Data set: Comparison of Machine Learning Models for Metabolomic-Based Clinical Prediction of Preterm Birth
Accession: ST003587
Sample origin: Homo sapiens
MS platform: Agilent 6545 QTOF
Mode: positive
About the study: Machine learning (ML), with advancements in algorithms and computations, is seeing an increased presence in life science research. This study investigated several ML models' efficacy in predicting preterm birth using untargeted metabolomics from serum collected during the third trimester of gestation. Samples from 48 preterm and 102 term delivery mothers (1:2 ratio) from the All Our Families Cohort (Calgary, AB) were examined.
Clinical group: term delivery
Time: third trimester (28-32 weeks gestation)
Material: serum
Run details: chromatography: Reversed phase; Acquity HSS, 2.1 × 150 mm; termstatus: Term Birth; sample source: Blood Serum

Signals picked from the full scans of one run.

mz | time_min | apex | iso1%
349.161 | 8.30 | 9.1e2 | -
285.205 | 8.30 | 2.8e3 | 18
303.216 | 8.30 | 2.0e3 | 20
191.598 | 8.30 | 1.1e3 | -
171.085 | 8.30 | 9.3e2 | -
259.129 | 8.30 | 6.8e2 | -
725.461 | 8.31 | 6.1e2 | -
520.320 | 8.32 | 1.9e3 | 61
343.187 | 8.32 | 7.2e2 | -
498.809 | 8.33 | 1.1e3 | -
418.252 | 8.33 | 8.5e2 | -
280.189 | 8.33 | 7.7e2 | -
126.075 | 8.34 | 8.3e2 | -
379.171 | 8.34 | 7.3e2 | -
105.561 | 8.34 | 6.5e2 | -
681.436 | 8.34 | 1.3e3 | -
198.185 | 8.34 | 7.2e2 | -
393.187 | 8.35 | 1.3e3 | 24
476.294 | 8.36 | 1.8e3 | 52
186.956 | 8.36 | 1.4e3 | -
638.413 | 8.36 | 6.4e2 | -
498.307 | 8.36 | 2.0e3 | 20
235.130 | 8.37 | 1.0e3 | -
254.120 | 8.37 | 3.2e3 | 18
263.161 | 8.38 | 4.0e3 | 15
351.215 | 8.38 | 2.5e3 | 29
311.145 | 8.38 | 1.7e3 | 22
279.192 | 8.38 | 1.0e3 | -
195.582 | 8.38 | 6.6e2 | -
112.956 | 8.38 | 6.2e2 | -
204.090 | 8.39 | 3.3e3 | 23
369.225 | 8.39 | 3.0e3 | 20
386.252 | 8.39 | 1.4e3 | 22
251.162 | 8.39 | 1.3e3 | 22
224.603 | 8.39 | 7.5e2 | -
333.166 | 8.40 | 3.8e3 | 17
637.410 | 8.40 | 2.2e3 | -
291.156 | 8.40 | 8.9e2 | -
593.385 | 8.40 | 3.4e3 | -
472.301 | 8.40 | 1.1e3 | 28
450.319 | 8.41 | 1.4e3 | -
137.523 | 8.41 | 1.3e3 | -
347.181 | 8.41 | 1.1e3 | -
269.171 | 8.41 | 8.6e2 | -
93.988 | 8.41 | 7.7e2 | -
531.218 | 8.42 | 1.8e3 | 29
233.152 | 8.42 | 1.6e3 | -
275.161 | 8.42 | 1.5e3 | -
114.502 | 8.42 | 1.0e3 | -
463.230 | 8.42 | 8.5e2 | -
172.051 | 8.42 | 7.6e2 | -
467.166 | 8.42 | 2.3e3 | 24
594.388 | 8.42 | 9.0e2 | -
242.069 | 8.42 | 7.7e2 | -
324.037 | 8.42 | 7.0e2 | -
307.047 | 8.43 | 2.2e3 | -
454.281 | 8.43 | 1.4e3 | 51
360.177 | 8.43 | 8.7e2 | -
325.161 | 8.44 | 1.5e3 | 18
121.028 | 8.44 | 7.3e2 | -
174.560 | 8.44 | 1.1e3 | -
550.362 | 8.44 | 1.1e3 | -
379.207 | 8.44 | 9.9e2 | -
267.134 | 8.44 | 6.9e2 | -
251.127 | 8.45 | 2.2e3 | -
407.202 | 8.45 | 1.4e3 | -
209.117 | 8.45 | 1.4e3 | -
500.377 | 8.45 | 8.4e2 | -
476.618 | 8.45 | 6.1e2 | -
152.565 | 8.46 | 7.3e2 | -
316.320 | 8.46 | 6.8e2 | -
544.403 | 8.46 | 6.5e2 | -
255.158 | 8.46 | 1.7e3 | -
439.228 | 8.47 | 1.7e3 | 23
349.161 | 8.47 | 9.7e2 | -
313.176 | 8.47 | 1.1e3 | -
432.268 | 8.47 | 8.8e2 | 61
397.218 | 8.48 | 8.5e2 | -
272.294 | 8.48 | 6.6e2 | -
173.078 | 8.48 | 6.4e2 | -
505.276 | 8.49 | 2.7e3 | 26
271.241 | 8.49 | 1.1e3 | -
462.310 | 8.49 | 1.4e3 | -
659.406 | 8.50 | 7.7e2 | -
337.161 | 8.50 | 6.1e2 | -
456.351 | 8.51 | 8.0e2 | -
261.146 | 8.51 | 9.8e2 | -
345.202 | 8.52 | 1.7e3 | 23
153.127 | 8.52 | 7.6e2 | -
317.171 | 8.52 | 7.5e2 | -
295.188 | 8.52 | 7.0e2 | -
332.315 | 8.53 | 1.4e3 | 21
395.202 | 8.53 | 1.0e3 | -
231.135 | 8.53 | 2.8e3 | -
431.200 | 8.53 | 9.3e2 | -
637.895 | 8.53 | 7.1e2 | -
404.262 | 8.54 | 1.2e3 | 30
425.184 | 8.54 | 1.2e3 | -
326.194 | 8.54 | 8.9e2 | -
233.608 | 8.55 | 2.0e3 | 33
335.218 | 8.55 | 8.4e2 | -
306.204 | 8.55 | 9.2e2 | -
269.208 | 8.55 | 7.8e2 | -
121.088 | 8.56 | 1.2e3 | -
281.172 | 8.56 | 9.4e2 | -
122.096 | 8.56 | 1.3e3 | -
615.380 | 8.56 | 1.2e3 | 27
491.298 | 8.56 | 9.1e2 | 52
305.208 | 8.56 | 6.8e2 | -
303.156 | 8.57 | 1.5e3 | -
125.986 | 8.58 | 3.9e3 | -
221.150 | 8.58 | 2.3e3 | -
615.882 | 8.58 | 8.1e2 | -
321.166 | 8.58 | 7.7e2 | -
593.869 | 8.59 | 9.4e2 | -
453.166 | 8.60 | 9.1e2 | -
186.185 | 8.60 | 7.1e2 | -
207.135 | 8.60 | 6.3e2 | -
249.145 | 8.60 | 6.1e2 | -
415.210 | 8.61 | 1.7e3 | 32
317.195 | 8.61 | 6.6e2 | -
571.354 | 8.62 | 1.4e3 | -
195.583 | 8.62 | 2.0e3 | 25
445.198 | 8.62 | 1.1e3 | -
355.147 | 8.62 | 9.2e2 | -
361.234 | 8.62 | 7.6e2 | -
209.117 | 8.63 | 6.5e2 | -
272.294 | 8.65 | 6.9e2 | -
469.286 | 8.65 | 1.1e3 | -
332.315 | 8.65 | 1.1e3 | -
305.171 | 8.65 | 9.6e2 | -
447.775 | 8.65 | 7.8e2 | -
265.140 | 8.65 | 7.5e2 | -
251.163 | 8.66 | 4.0e3 | 13
523.301 | 8.66 | 1.5e3 | 26
348.988 | 8.66 | 1.5e3 | -
350.986 | 8.66 | 1.5e3 | -
289.176 | 8.66 | 9.0e2 | -
327.006 | 8.66 | 6.9e2 | -
239.125 | 8.66 | 1.7e3 | -
135.080 | 8.66 | 1.5e3 | -
165.572 | 8.66 | 1.2e3 | -
119.086 | 8.66 | 8.9e2 | -
212.200 | 8.67 | 2.8e3 | 13
373.254 | 8.67 | 2.1e3 | 22
357.202 | 8.67 | 1.2e3 | -
571.856 | 8.67 | 7.8e2 | 54
417.223 | 8.67 | 1.4e3 | 25
217.120 | 8.67 | 1.1e3 | -
195.137 | 8.67 | 6.2e2 | -
339.212 | 8.68 | 7.1e2 | -
422.782 | 8.68 | 6.1e2 | -
407.202 | 8.68 | 3.6e3 | 20
345.202 | 8.69 | 3.6e3 | 19
447.273 | 8.69 | 1.5e3 | -
549.843 | 8.69 | 8.4e2 | 43
425.260 | 8.70 | 1.9e3 | 53
337.197 | 8.70 | 1.6e3 | -
184.591 | 8.70 | 3.7e3 | 21
164.077 | 8.70 | 2.9e3 | 16
373.152 | 8.70 | 1.2e3 | -
125.095 | 8.70 | 7.2e2 | -
783.505 | 8.70 | 6.7e2 | -
396.159 | 8.70 | 6.1e2 | -
271.189 | 8.71 | 3.3e3 | 18
327.155 | 8.71 | 1.2e3 | -
257.174 | 8.71 | 4.3e3 | 15
241.074 | 8.71 | 1.1e3 | -
517.275 | 8.71 | 9.0e2 | 36
185.117 | 8.71 | 7.6e2 | -
468.216 | 8.71 | 6.1e2 | -
445.207 | 8.72 | 1.2e3 | -
220.619 | 8.72 | 9.4e2 | -
414.168 | 8.72 | 6.1e2 | -
527.328 | 8.72 | 1.3e3 | -
330.299 | 8.72 | 8.6e2 | -
399.212 | 8.72 | 6.7e2 | -
403.247 | 8.73 | 2.6e3 | -
527.830 | 8.74 | 6.6e2 | -
363.176 | 8.74 | 1.7e3 | -
294.205 | 8.74 | 7.2e2 | -
403.748 | 8.75 | 9.7e2 | 42
315.155 | 8.75 | 9.7e2 | -
235.166 | 8.76 | 1.2e3 | -
379.170 | 8.77 | 9.7e2 | -
381.234 | 8.77 | 2.0e3 | 42
279.155 | 8.78 | 2.6e3 | 15
505.316 | 8.78 | 1.2e3 | 52
621.416 | 8.78 | 6.2e2 | -
329.228 | 8.80 | 1.5e3 | -
739.479 | 8.80 | 1.4e3 | 37
224.603 | 8.81 | 1.5e3 | 28
468.307 | 8.81 | 1.3e3 | 30
195.137 | 8.81 | 6.1e2 | -
369.226 | 8.81 | 3.2e3 | -
386.252 | 8.81 | 9.8e2 | -
351.214 | 8.81 | 9.6e2 | -
407.182 | 8.81 | 9.4e2 | -
323.181 | 8.81 | 8.0e2 | -
398.240 | 8.82 | 3.4e3 | 20
759.426 | 8.82 | 6.2e2 | -
483.302 | 8.82 | 7.6e2 | -
412.319 | 8.83 | 3.4e3 | 27
453.244 | 8.83 | 1.6e3 | -
143.072 | 8.83 | 1.1e3 | -
431.260 | 8.83 | 8.9e2 | -
163.585 | 8.83 | 3.2e3 | 17
331.142 | 8.83 | 1.1e3 | -
269.171 | 8.83 | 9.2e2 | -
695.453 | 8.84 | 2.9e3 | 33
777.392 | 8.84 | 1.9e3 | 39
415.210 | 8.84 | 1.3e3 | -
254.100 | 8.85 | 1.3e3 | 29
432.250 | 8.85 | 6.2e2 | -
172.169 | 8.85 | 6.2e2 | -
233.587 | 8.86 | 2.8e3 | 21
823.376 | 8.86 | 1.1e3 | 38
795.360 | 8.86 | 8.6e2 | -
404.218 | 8.86 | 6.7e2 | 43
646.471 | 8.86 | 6.6e2 | -
339.213 | 8.86 | 2.6e3 | 19
160.562 | 8.86 | 1.6e3 | -
181.075 | 8.86 | 6.5e2 | -
425.147 | 8.86 | 6.5e2 | -
651.427 | 8.88 | 4.6e3 | 26
666.413 | 8.88 | 6.5e2 | 66
564.346 | 8.90 | 8.2e2 | 57
644.401 | 8.91 | 7.5e2 | 65
204.090 | 8.91 | 7.3e2 | -
461.288 | 8.91 | 7.1e2 | 45
301.140 | 8.92 | 9.5e2 | -
325.162 | 8.92 | 4.7e3 | 16
370.230 | 8.92 | 7.0e2 | -
363.213 | 8.93 | 1.3e3 | -
380.254 | 8.93 | 1.1e3 | 29
294.206 | 8.93 | 8.3e2 | -
319.187 | 8.93 | 8.3e2 | -
251.197 | 8.93 | 7.5e2 | -
359.219 | 8.94 | 1.8e3 | 24
285.106 | 8.94 | 1.1e3 | -
569.327 | 8.94 | 1.0e3 | -
297.109 | 8.94 | 1.0e3 | -
501.176 | 8.94 | 9.8e2 | -
305.171 | 8.94 | 8.9e2 | -
363.176 | 8.94 | 7.9e2 | -
267.156 | 8.94 | 7.8e2 | -
622.890 | 8.94 | 6.7e2 | -
289.138 | 8.94 | 6.6e2 | -
327.192 | 8.94 | 2.4e3 | 19
278.208 | 8.94 | 2.3e3 | 20
411.202 | 8.94 | 2.2e3 | 23
299.080 | 8.94 | 1.9e3 | -
271.086 | 8.94 | 1.5e3 | -
238.110 | 8.94 | 1.4e3 | -
244.128 | 8.94 | 1.1e3 | -
602.445 | 8.94 | 8.9e2 | 32
203.102 | 8.94 | 8.0e2 | -
226.951 | 8.94 | 7.3e2 | -
497.270 | 8.95 | 3.5e3 | 27
331.150 | 8.95 | 2.1e3 | 20
197.085 | 8.95 | 9.6e2 | -
243.091 | 8.95 | 7.5e2 | -
341.156 | 8.95 | 6.7e2 | -
323.146 | 8.95 | 1.3e3 | 28
357.202 | 8.95 | 9.1e2 | -
353.192 | 8.96 | 9.7e2 | -
420.258 | 8.96 | 7.7e2 | -
447.195 | 8.96 | 7.6e2 | -
520.321 | 8.97 | 1.5e3 | 54
319.150 | 8.97 | 1.5e3 | -
157.083 | 8.97 | 1.1e3 | -
542.835 | 8.97 | 6.9e2 | 41
622.388 | 8.97 | 8.8e2 | -
209.189 | 8.98 | 1.3e3 | -
191.179 | 8.98 | 7.9e2 | -
495.829 | 8.98 | 7.5e2 | -
518.324 | 8.98 | 1.2e3 | -
261.145 | 8.98 | 7.5e2 | -
455.167 | 8.99 | 1.0e3 | -
281.137 | 8.99 | 9.4e2 | -
274.179 | 8.99 | 6.6e2 | -
135.080 | 8.99 | 1.1e3 | -
600.375 | 8.99 | 9.1e2 | 59
867.368 | 8.99 | 8.9e2 | 47
119.085 | 9.00 | 2.9e3 | 12
846.440 | 9.00 | 1.4e3 | 42
91.054 | 9.00 | 8.0e2 | -
490.289 | 9.00 | 3.6e3 | 26
234.148 | 9.00 | 1.6e3 | -
458.252 | 9.00 | 6.5e2 | -
498.809 | 9.01 | 1.1e3 | -
253.631 | 9.02 | 3.1e3 | 23
227.082 | 9.02 | 2.9e3 | 32
285.203 | 9.02 | 1.4e3 | -
247.596 | 9.02 | 9.8e2 | -
564.378 | 9.02 | 2.1e3 | -
498.307 | 9.03 | 2.0e3 | 23
569.327 | 9.04 | 1.5e3 | 35
558.419 | 9.04 | 1.0e3 | -
477.296 | 9.04 | 6.1e2 | -
369.225 | 9.04 | 3.4e3 | 19
186.185 | 9.04 | 1.5e3 | -
542.332 | 9.04 | 1.1e3 | 26
293.151 | 9.05 | 6.5e2 | -
224.603 | 9.05 | 1.3e3 | -
578.361 | 9.05 | 9.3e2 | 45
204.090 | 9.05 | 6.9e2 | -
331.150 | 9.06 | 3.2e3 | 16
287.160 | 9.06 | 1.7e3 | -
239.161 | 9.06 | 1.4e3 | -
476.796 | 9.07 | 1.3e3 | -
219.135 | 9.07 | 8.9e2 | -
176.143 | 9.07 | 4.2e3 | 13
247.166 | 9.07 | 1.6e3 | -
473.816 | 9.07 | 1.1e3 | -
314.171 | 9.07 | 9.6e2 | -
265.179 | 9.07 | 7.4e2 | -
121.088 | 9.08 | 7.4e2 | -
224.143 | 9.08 | 7.3e2 | -
476.294 | 9.09 | 3.2e3 | -
379.171 | 9.09 | 7.2e2 | -
454.281 | 9.09 | 4.3e3 | 37
279.192 | 9.10 | 1.1e3 | -
196.591 | 9.10 | 1.0e3 | -
335.181 | 9.11 | 1.6e3 | -
556.349 | 9.11 | 7.9e2 | 53
452.305 | 9.11 | 6.9e2 | -
433.270 | 9.11 | 6.3e2 | -
335.217 | 9.12 | 7.3e2 | -
455.284 | 9.12 | 6.3e2 | -
190.159 | 9.13 | 3.6e3 | 15
274.179 | 9.13 | 2.3e3 | 27
514.393 | 9.13 | 9.6e2 | -
451.803 | 9.13 | 1.1e3 | -
430.292 | 9.13 | 7.0e2 | -
323.156 | 9.14 | 2.1e3 | 15
197.593 | 9.14 | 7.1e2 | -
292.189 | 9.14 | 6.4e2 | -
432.770 | 9.14 | 1.9e3 | -
307.223 | 9.14 | 1.1e3 | -
494.322 | 9.15 | 1.7e3 | 29
276.195 | 9.15 | 6.2e2 | -
497.270 | 9.15 | 1.3e3 | 30
637.392 | 9.15 | 6.2e2 | 70
540.304 | 9.16 | 3.1e3 | 24
278.639 | 9.16 | 2.7e3 | 42
266.638 | 9.16 | 6.2e2 | -
432.268 | 9.16 | 4.2e3 | -
429.790 | 9.16 | 1.2e3 | -
516.304 | 9.16 | 6.3e2 | -
841.547 | 9.17 | 7.0e2 | -
421.277 | 9.17 | 6.4e2 | -
425.213 | 9.18 | 2.6e3 | 19
423.233 | 9.18 | 8.9e2 | -
615.380 | 9.18 | 7.9e2 | -
407.777 | 9.19 | 1.2e3 | -
279.154 | 9.19 | 7.0e2 | -
470.367 | 9.19 | 8.8e2 | -
411.258 | 9.19 | 7.2e2 | -
564.304 | 9.20 | 1.6e3 | 33
534.336 | 9.20 | 7.4e2 | -
495.189 | 9.20 | 2.2e3 | 19
290.638 | 9.20 | 1.6e3 | 35
365.170 | 9.21 | 1.7e3 | -
512.215 | 9.21 | 1.0e3 | -
410.757 | 9.22 | 2.0e3 | -
324.141 | 9.22 | 1.4e3 | -
242.117 | 9.23 | 2.6e3 | 35
476.325 | 9.23 | 1.6e3 | -
235.166 | 9.23 | 9.8e2 | -
427.267 | 9.23 | 9.3e2 | -
462.305 | 9.23 | 6.2e2 | -
69.994 | 9.23 | 4.0e3 | -
445.278 | 9.23 | 2.2e3 | 27
797.521 | 9.23 | 1.6e3 | 39
483.225 | 9.23 | 7.5e2 | -
319.187 | 9.23 | 7.4e2 | -
593.366 | 9.24 | 1.6e3 | 48
293.207 | 9.24 | 1.6e3 | -
249.145 | 9.24 | 6.2e2 | -
511.286 | 9.25 | 1.8e3 | -
311.217 | 9.25 | 1.0e3 | -
306.263 | 9.25 | 8.4e2 | -
571.856 | 9.27 | 1.1e3 | 47
753.495 | 9.27 | 3.0e3 | -
227.200 | 9.27 | 2.0e3 | 17
186.185 | 9.28 | 1.3e3 | -
568.876 | 9.28 | 8.3e2 | -
571.354 | 9.29 | 2.1e3 | -
388.744 | 9.29 | 1.6e3 | -
754.498 | 9.29 | 1.1e3 | -
310.200 | 9.29 | 7.9e2 | -
317.171 | 9.30 | 1.1e3 | -
305.208 | 9.30 | 1.1e3 | -
295.188 | 9.30 | 1.1e3 | -
388.242 | 9.30 | 4.6e3 | 12
279.098 | 9.31 | 1.4e3 | 16
303.216 | 9.31 | 7.3e2 | -
351.155 | 9.31 | 6.3e2 | -
549.843 | 9.32 | 1.4e3 | 41
